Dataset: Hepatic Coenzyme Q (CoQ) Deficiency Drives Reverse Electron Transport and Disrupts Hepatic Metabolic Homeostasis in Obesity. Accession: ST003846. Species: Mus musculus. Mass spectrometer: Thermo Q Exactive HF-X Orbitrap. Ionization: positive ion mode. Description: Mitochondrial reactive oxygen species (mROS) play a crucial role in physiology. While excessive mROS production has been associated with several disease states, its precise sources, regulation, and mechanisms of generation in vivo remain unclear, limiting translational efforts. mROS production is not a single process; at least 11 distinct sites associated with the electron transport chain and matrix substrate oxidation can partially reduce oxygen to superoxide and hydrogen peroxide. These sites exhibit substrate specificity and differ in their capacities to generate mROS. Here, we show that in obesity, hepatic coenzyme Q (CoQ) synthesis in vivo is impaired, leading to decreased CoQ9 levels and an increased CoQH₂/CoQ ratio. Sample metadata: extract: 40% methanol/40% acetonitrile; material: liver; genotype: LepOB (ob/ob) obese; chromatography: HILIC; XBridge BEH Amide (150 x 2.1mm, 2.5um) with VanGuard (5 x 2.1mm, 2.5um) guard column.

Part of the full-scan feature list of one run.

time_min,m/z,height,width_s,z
10.00,145.046,2.5e4,29,-
10.00,184.034,2.3e4,8,-
10.00,193.144,2.1e4,34,-
10.00,285.032,1.7e4,8,-
10.00,324.147,1.6e4,80,-
10.00,239.082,1.5e4,108,-
10.03,228.037,1.8e5,15,-
10.03,185.071,1.7e5,11,-
10.03,449.088,1.4e5,8,-
10.03,427.106,1.4e5,7,-
10.03,308.069,1.1e5,12,-
10.03,340.028,1.1e5,12,-
10.03,287.022,7.7e4,8,-
10.03,236.916,6.7e4,55,-
10.03,242.054,6.4e4,36,-
10.03,268.030,6.1e4,15,-
10.03,194.886,5.9e4,43,-
10.03,304.098,4.9e4,11,-
10.03,242.126,4.4e4,11,-
10.03,300.007,3.6e4,8,-
10.03,179.118,3.0e4,545,-
10.03,168.964,2.9e4,12,-
10.03,411.103,2.8e4,7,-
10.03,382.075,2.8e4,11,-
10.03,289.020,2.8e4,9,-
10.03,326.844,2.7e4,33,-
10.03,240.031,2.2e4,5,-
10.03,310.040,2.0e4,12,-
10.03,183.457,1.6e4,9,-
10.03,236.910,1.3e4,64,-
10.05,282.041,8.0e4,12,-
10.05,104.108,6.3e4,16,-
10.05,304.023,3.6e4,9,-
10.05,464.115,3.2e4,13,-
10.05,561.198,3.2e4,8,-
10.05,252.940,2.6e4,23,-
10.05,371.163,2.5e4,97,-
10.05,302.005,2.4e4,9,-
10.05,287.087,2.3e4,9,-
10.05,302.206,2.2e4,35,-
10.05,184.692,2.2e4,8,-
10.05,857.139,1.9e4,8,-
10.05,213.153,1.6e4,116,-
10.05,187.006,1.5e4,25,-
10.05,147.078,1.4e4,13,-
10.07,98.985,1.6e5,7,-
10.07,184.120,1.2e5,12,-
10.07,324.846,6.2e4,54,-
10.07,183.983,4.2e4,11,-
10.07,404.057,3.9e4,12,-
10.07,227.035,3.3e4,72,-
10.07,262.013,3.1e4,12,-
10.07,134.097,2.7e4,23,-
10.07,214.895,2.6e4,61,-
10.07,221.139,2.6e4,25,-
10.07,171.993,2.2e4,27,-
10.07,393.210,1.9e4,35,-
10.07,196.145,1.8e4,55,-
10.07,207.053,1.6e4,9,-
10.07,118.123,1.5e4,90,-
10.07,520.333,1.4e4,40,-
10.07,144.887,1.3e4,16,-
10.09,184.118,1.1e5,7,-
10.09,145.014,9.7e4,26,-
10.09,278.064,8.4e4,8,-
10.09,207.005,7.8e4,8,-
10.09,305.001,7.1e4,8,-
10.09,362.010,6.3e4,13,-
10.09,222.893,6.2e4,28,-
10.09,606.085,4.3e4,7,-
10.09,179.035,3.8e4,24,-
10.09,109.029,3.6e4,8,-
10.09,466.085,3.3e4,5,-
10.09,326.014,2.9e4,17,-
10.09,386.046,2.8e4,12,-
10.09,295.098,2.5e4,23,-
10.09,165.102,2.4e4,167,-
10.09,133.134,2.4e4,174,-
10.09,326.983,2.4e4,7,-
10.09,103.976,2.3e4,23,-
10.09,334.002,2.1e4,15,-
10.09,195.172,2.0e4,424,-
10.09,343.004,1.8e4,216,-
10.09,245.107,1.5e4,16,-
10.12,291.130,9.2e4,5,-
10.12,191.154,5.0e4,391,-
10.12,177.124,4.5e4,30,-
10.12,501.199,3.6e4,24,-
10.12,90.064,3.1e4,181,-
10.12,428.093,1.8e4,8,-
10.12,124.968,1.6e4,23,-
10.12,170.097,1.5e4,24,-
10.14,210.899,1.3e5,161,-
10.14,196.074,3.5e4,8,-
10.14,691.061,2.1e4,23,-
10.14,345.002,1.9e4,85,-
10.14,277.071,1.9e4,97,-
10.14,278.938,1.8e4,107,-
10.14,196.181,1.5e4,205,-
10.16,274.941,8.4e4,180,-
